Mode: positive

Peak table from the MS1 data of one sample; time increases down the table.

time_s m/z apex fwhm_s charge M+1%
456 128.061 5.5e3 3 - -
456 203.179 5.4e3 3 - -
456 524.503 5.2e3 10 1 30
456 627.534 5.2e3 42 1 41
456 603.533 5.1e3 51 1 41
456 744.580 4.8e3 1 - -
456 605.550 4.6e3 43 1 36
456 115.053 4.5e3 3 - -
456 223.170 4.5e3 3 - -
456 249.185 4.4e3 3 - -
456 177.164 4.0e3 3 - -
456 131.084 4.0e3 3 - -
456 400.169 3.7e3 3 - -
456 675.435 3.7e3 3 1 43
456 850.553 3.7e3 3 1 35
456 209.153 3.6e3 3 - -
456 135.117 3.5e3 3 - -
456 191.179 3.5e3 3 - -
456 653.437 3.3e3 3 1 44
456 189.125 3.2e3 2 - -
456 767.574 3.1e3 3 - -
456 167.106 3.1e3 2 - -
456 91.053 3.0e3 3 - -
456 347.185 3.0e3 3 - -
456 746.571 2.9e3 15 - -
456 900.566 2.8e3 3 1 56
456 147.115 2.8e3 2 - -
456 193.121 2.8e3 3 - -
456 151.147 2.7e3 3 - -
456 264.268 2.7e3 10 - -
456 720.558 2.7e3 5 - -
456 175.148 2.7e3 2 - -
456 731.381 2.6e3 4 - -
456 411.181 1.2e4 5 1 24
456 417.200 4.5e3 3 - -
456 689.558 4.4e3 19 1 39
456 796.520 4.1e3 1 1 35
456 762.608 3.2e3 3 - -
457 502.324 7.0e3 2 1 25
457 502.329 6.6e3 5 1 27
457 510.451 1.6e4 3 1 28
457 283.282 6.0e3 4 - -
457 425.288 8.6e3 4 1 19
457 482.357 4.1e3 4 - -
458 740.484 5.1e3 6 - -
458 415.235 3.2e3 3 - -
458 399.258 3.1e3 8 - -
458 544.375 4.1e3 5 - -
459 744.581 4.3e3 4 - -
459 167.011 2.6e3 13 - -
459 421.233 2.7e3 8 - -
459 247.167 4.3e3 13 - -
459 174.128 3.5e3 3 - -
460 353.234 7.4e3 2 - -
460 506.491 5.4e3 10 1 37
460 633.517 4.7e3 5 1 38
460 142.984 4.1e3 8 - -
460 110.071 2.7e3 3 - -
460 506.359 6.4e3 4 1 24
460 536.469 4.9e3 3 1 29
460 706.582 3.9e3 4 - -
460 385.173 2.8e3 4 - -
460 295.240 2.6e3 2 - -
460 343.286 1.8e4 16 2 45
461 689.402 4.2e3 3 1 37
461 443.216 3.7e3 3 - -
462 751.567 1.3e4 3 - -
462 816.585 1.1e4 3 1 36
462 360.221 1.1e4 3 - -
462 376.318 8.2e3 4 1 23
462 301.075 7.9e3 22 1 18
462 711.540 6.3e3 3 1 30
462 792.583 6.0e3 3 - -
462 303.217 5.3e3 3 1 32
462 175.147 4.7e3 3 - -
462 189.164 4.3e3 3 - -
462 818.596 4.1e3 3 1 38
462 161.132 3.9e3 3 - -
462 687.504 3.7e3 17 1 39
462 193.159 3.6e3 3 - -
462 334.167 3.6e3 3 - -
462 259.242 3.6e3 3 - -
462 207.173 3.5e3 3 - -
462 365.200 3.1e3 2 - -
462 179.141 3.0e3 2 - -
462 321.224 2.8e3 3 - -
462 147.116 2.8e3 3 - -
462 795.578 2.8e3 2 - -
462 542.488 2.8e3 3 - -
462 745.481 2.7e3 3 - -
462 741.535 1.9e4 4 1 63
462 802.533 1.9e4 3 1 31
462 325.212 1.8e4 3 1 17
462 754.532 1.8e4 3 1 24
462 766.568 1.7e4 3 1 36
462 666.481 1.7e4 3 1 32
462 793.543 1.5e4 3 - -
462 361.234 1.5e4 51 - -
462 413.266 1.2e4 14 1 24
462 848.544 1.2e4 3 1 32
462 344.242 1.2e4 3 1 30
462 794.562 1.1e4 2 - -
462 835.663 1.1e4 4 1 47
462 639.388 1.0e4 2 1 32
462 700.488 8.3e3 3 1 32
462 707.377 8.2e3 2 1 33
462 341.161 7.2e3 3 - -
462 872.536 6.9e3 3 1 33
462 900.565 6.7e3 3 1 42
462 393.197 6.0e3 3 - -
462 406.264 5.4e3 42 - -
462 740.555 5.3e3 3 - -
462 846.524 4.4e3 3 1 32
462 362.251 4.3e3 3 - -
462 335.163 4.2e3 4 - -
462 858.593 3.7e3 4 1 36
462 876.569 3.7e3 3 1 44
462 455.172 3.2e3 6 - -
462 824.539 3.2e3 5 - -
462 764.547 3.1e3 12 - -
462 798.518 3.0e3 7 - -
462 797.518 2.9e3 3 - -
462 773.507 2.9e3 3 - -
462 163.147 2.9e3 2 - -
462 782.851 2.9e3 2 - -
462 461.189 2.8e3 2 - -
462 622.442 2.8e3 52 - -
462 614.450 2.7e3 3 - -
462 870.533 2.7e3 3 - -
462 221.227 2.6e3 2 - -
462 821.525 2.6e3 4 - -
462 852.554 2.6e3 3 - -
462 362.246 4.5e3 5 - -
462 762.608 3.0e3 5 - -
462 494.316 7.7e3 32 1 21
462 626.397 4.6e3 24 - -
463 538.343 7.0e3 26 - -
463 457.349 6.0e3 4 - -
463 323.258 3.6e3 3 - -
463 236.070 2.8e3 2 - -
463 265.253 6.3e3 3 - -
463 357.299 6.2e3 3 - -
463 340.294 2.9e3 4 - -
464 429.299 5.7e3 3 1 31
464 407.315 5.6e3 2 1 22
464 308.294 5.5e3 3 - -
464 716.549 4.8e3 3 - -
465 546.487 1.3e4 11 1 34
465 415.234 1.1e4 3 - -
465 353.265 6.9e3 3 - -
465 185.115 6.5e3 136 - -
465 399.256 4.1e3 7 - -
465 205.632 3.1e3 3 - -
465 536.403 2.8e3 3 2 59
465 498.452 5.7e3 3 1 31
465 218.151 3.1e3 23 - -
466 672.525 7.3e3 3 1 30
466 414.274 2.6e3 4 - -
467 628.500 1.0e4 3 1 30
467 236.070 3.4e3 2 - -
468 217.107 6.5e3 3 - -
468 516.391 4.4e3 6 - -
468 460.269 3.8e3 7 - -
468 492.345 3.4e3 3 - -
468 554.321 3.4e3 4 1 29
468 384.309 3.3e3 7 - -
468 369.338 3.1e3 1 - -
468 210.127 6.9e3 3 - -
468 472.366 6.7e3 4 - -
468 258.130 3.1e3 25 - -
468 229.139 5.3e3 21 - -
468 589.425 3.1e3 4 1 55
468 256.263 3.0e3 6 - -
468 574.384 2.3e4 3 1 24
468 584.471 1.1e4 3 1 32
468 559.131 2.9e3 3 1 53
469 104.106 7.2e3 7 - -
469 362.237 3.6e3 42 - -
469 331.262 9.8e3 2 1 23
469 427.303 6.9e3 99 - -
469 387.182 5.7e3 3 1 27
469 414.326 3.4e3 2 - -
469 721.405 3.3e3 2 - -
469 220.023 3.1e3 3 - -
470 540.449 1.2e4 3 1 28
470 375.229 7.8e3 4 1 24
470 545.399 3.8e3 3 - -
470 534.390 3.3e3 69 - -
470 357.298 1.6e4 3 1 23
470 379.283 1.6e4 3 1 21
470 265.253 1.3e4 3 1 17
470 441.251 7.5e3 3 1 24
470 400.304 4.4e3 93 - -
470 247.241 4.1e3 2 - -
470 762.590 3.8e3 6 - -
470 220.026 3.2e3 14 - -
470 558.352 9.3e3 4 - -
470 559.373 3.0e3 3 - -
471 91.008 3.4e3 29 - -
471 496.418 7.9e3 3 1 27
471 100.510 5.1e3 24 - -
471 578.417 1.5e4 4 1 24
471 289.250 8.4e3 3 - -
471 501.376 7.2e3 3 1 38
472 351.227 1.6e4 3 1 16
472 345.211 1.4e4 3 1 21
472 600.399 7.9e3 3 1 28
472 802.536 6.5e3 5 - -
472 495.246 6.2e3 8 - -
472 236.070 4.5e3 2 - -
472 329.232 3.5e3 3 - -
472 419.213 3.5e3 4 - -
472 367.178 3.0e3 3 - -
472 433.270 1.3e4 10 - -
472 457.349 9.5e3 3 1 24
472 772.525 3.0e3 10 - -
472 513.472 9.8e3 2 - -
472 538.481 5.8e3 3 1 30
472 452.393 4.6e3 2 - -
472 573.439 3.4e3 4 - -
472 435.368 3.2e3 3 - -
473 473.264 1.9e4 9 1 21
473 165.990 1.2e4 34 - -
473 355.069 6.8e3 2 1 32
473 248.059 3.4e3 6 - -
473 539.346 3.3e3 5 - -
473 718.577 3.2e3 18 - -
473 414.325 2.9e3 1 - -
473 559.131 1.5e4 3 1 40
473 371.102 7.8e3 3 1 38
473 678.503 5.2e3 28 1 40
473 391.340 5.1e3 3 - -
473 167.987 4.5e3 28 - -
473 434.276 3.1e3 10 - -
473 746.571 2.8e3 3 - -
473 100.957 7.2e3 25 - -
473 369.297 3.9e3 3 - -
473 461.269 2.7e3 15 - -
473 98.961 1.9e4 25 - -
473 229.142 6.1e3 2 - -
473 282.277 3.8e3 5 1 25
473 334.309 2.9e3 7 - -
474 99.513 1.2e4 24 - -
474 142.988 7.5e3 26 - -
474 69.994 3.6e3 26 - -
475 140.995 1.6e4 27 - -
475 91.505 1.5e4 24 - -
475 820.514 4.7e3 5 - -
475 220.023 3.4e3 4 - -
476 143.959 1.1e4 25 - -
476 229.139 5.7e3 3 - -
476 384.306 3.4e3 3 - -
476 516.387 4.5e3 6 1 40
476 865.521 3.8e3 19 1 53
477 217.104 7.6e3 15 - -
477 229.142 6.3e3 5 - -
477 867.538 4.1e3 51 - -
477 428.335 9.3e3 9 - -
477 145.954 5.1e3 26 - -
477 826.488 2.8e3 17 - -
477 184.986 2.2e4 30 - -
477 328.321 7.6e3 3 - -
477 284.910 3.9e3 51 - -
477 562.387 3.4e3 4 1 38
478 125.084 1.2e4 19 - -
478 118.122 1.1e4 7 - -
478 186.981 9.1e3 25 - -
478 472.364 7.9e3 9 - -
478 460.276 3.3e3 3 - -
478 515.357 3.6e3 79 - -
478 917.556 3.1e3 34 - -
478 604.434 6.4e3 5 1 37
479 626.405 4.5e3 2 1 28
479 802.524 4.1e3 6 - -
479 713.497 3.9e3 8 1 49
479 623.309 3.0e3 5 - -
479 825.479 4.9e3 31 - -
479 384.306 3.3e3 4 - -
479 538.329 2.2e4 4 1 20
479 494.586 9.4e3 2 - -
479 322.347 4.5e3 4 - -
479 163.098 3.3e3 29 - -
479 536.406 5.3e3 8 - -
480 526.483 4.1e3 3 1 32
480 236.070 4.1e3 3 - -
480 271.158 2.6e3 7 - -
480 332.332 9.6e3 1 - -
480 280.095 7.5e3 25 - -
480 316.932 4.0e3 2 - -
480 132.054 3.2e3 2 - -
481 111.020 5.7e3 30 - -
481 220.026 3.7e3 6 - -
481 329.270 3.6e3 9 - -
481 229.139 6.4e3 5 - -
481 802.534 5.7e3 6 - -
481 564.338 4.9e3 3 1 35
481 638.451 3.6e3 9 1 40
481 769.561 3.2e3 15 - -
481 518.356 1.2e4 5 1 23
481 729.588 1.1e4 48 - -
481 750.540 7.0e3 49 - -
481 794.588 6.6e3 7 1 40
481 744.580 6.2e3 12 - -
481 562.419 4.3e3 7 1 33
481 745.599 3.1e3 37 - -
481 718.576 3.1e3 24 - -
481 147.931 2.9e3 72 - -
481 112.018 2.7e3 33 - -
482 184.073 1.8e4 51 - -
482 788.610 1.4e4 51 - -
482 785.583 1.0e4 46 - -
482 734.567 7.3e3 43 - -
482 445.334 4.6e3 79 - -
482 770.613 3.2e3 35 1 51
482 271.154 2.7e3 17 - -
482 383.278 5.0e3 61 - -
482 321.314 2.8e3 7 - -
482 422.301 5.6e3 6 1 20
482 789.623 4.3e3 50 - -
482 360.324 2.6e3 6 - -
483 762.591 4.9e3 11 - -
483 560.407 1.5e4 5 1 30
483 522.388 3.2e3 4 - -
483 384.311 2.8e3 6 - -
484 118.122 9.4e3 3 - -
484 665.465 8.7e3 55 - -
484 489.361 8.7e3 78 - -
484 229.142 7.0e3 4 - -
484 889.526 4.3e3 31 - -
485 498.489 1.6e4 4 1 29
485 564.437 1.2e4 3 1 30
486 586.420 8.2e3 3 1 32
486 236.073 4.6e3 5 - -
486 740.531 5.1e3 8 - -
486 118.065 8.1e3 6 - -
486 248.059 2.9e3 3 - -
487 236.070 4.3e3 2 - -
487 466.532 3.3e3 4 1 33
487 540.534 1.5e4 3 - -
487 415.219 5.3e3 14 - -
487 762.608 3.8e3 5 - -
488 588.443 4.0e3 3 1 34
488 568.372 1.6e4 4 1 30
488 590.359 3.2e3 3 1 32
489 553.312 2.7e3 11 - -
489 339.182 1.3e4 4 1 19
489 774.539 5.2e3 33 - -
489 339.288 4.9e3 4 1 28
489 610.419 4.1e3 3 1 36
489 158.154 3.1e3 93 - -
489 218.151 2.9e3 17 - -
489 863.511 2.6e3 37 - -
489 834.589 2.2e4 3 - -
489 625.391 2.0e4 10 1 32
489 766.567 2.0e4 3 1 39
489 751.567 1.9e4 3 - -
489 816.582 1.5e4 3 1 40
489 802.535 1.2e4 3 - -
489 782.851 1.2e4 2 - -
489 820.518 1.1e4 4 1 37
489 791.535 9.3e3 3 - -
489 793.545 9.1e3 3 - -
489 872.534 9.0e3 4 1 35
489 437.197 8.9e3 7 - -
489 796.519 8.5e3 23 1 34
489 792.583 8.1e3 3 - -
489 723.812 6.9e3 2 - -
489 739.516 5.9e3 8 - -
489 818.596 5.7e3 3 1 30
489 828.845 5.6e3 2 - -
489 713.442 5.3e3 11 - -
489 769.482 5.2e3 5 - -
489 667.483 4.8e3 7 1 23
489 772.524 4.6e3 24 - -
489 804.839 4.2e3 2 - -
489 495.242 4.1e3 4 - -
489 745.481 3.9e3 3 - -
489 803.525 3.3e3 3 - -
489 900.567 3.2e3 3 1 53
489 721.475 2.7e3 3 - -
489 414.268 2.7e3 5 - -
490 265.253 1.4e4 3 1 19
490 790.542 1.2e4 3 - -
490 896.534 1.0e4 3 1 41
490 848.543 9.3e3 4 1 29
490 794.580 9.3e3 3 - -
490 876.564 7.1e3 3 1 41
490 844.522 7.1e3 12 1 38
490 770.501 6.6e3 14 1 37
490 824.551 5.1e3 10 - -
490 798.539 5.0e3 34 - -
490 538.520 4.0e3 9 - -
490 746.488 3.8e3 3 1 48
490 852.553 3.6e3 3 - -
490 858.594 3.4e3 4 1 41
490 795.509 2.8e3 3 - -
490 327.225 2.8e3 2 - -
490 283.261 2.7e3 3 - -
490 914.526 2.7e3 16 1 44
490 220.023 4.3e3 8 - -
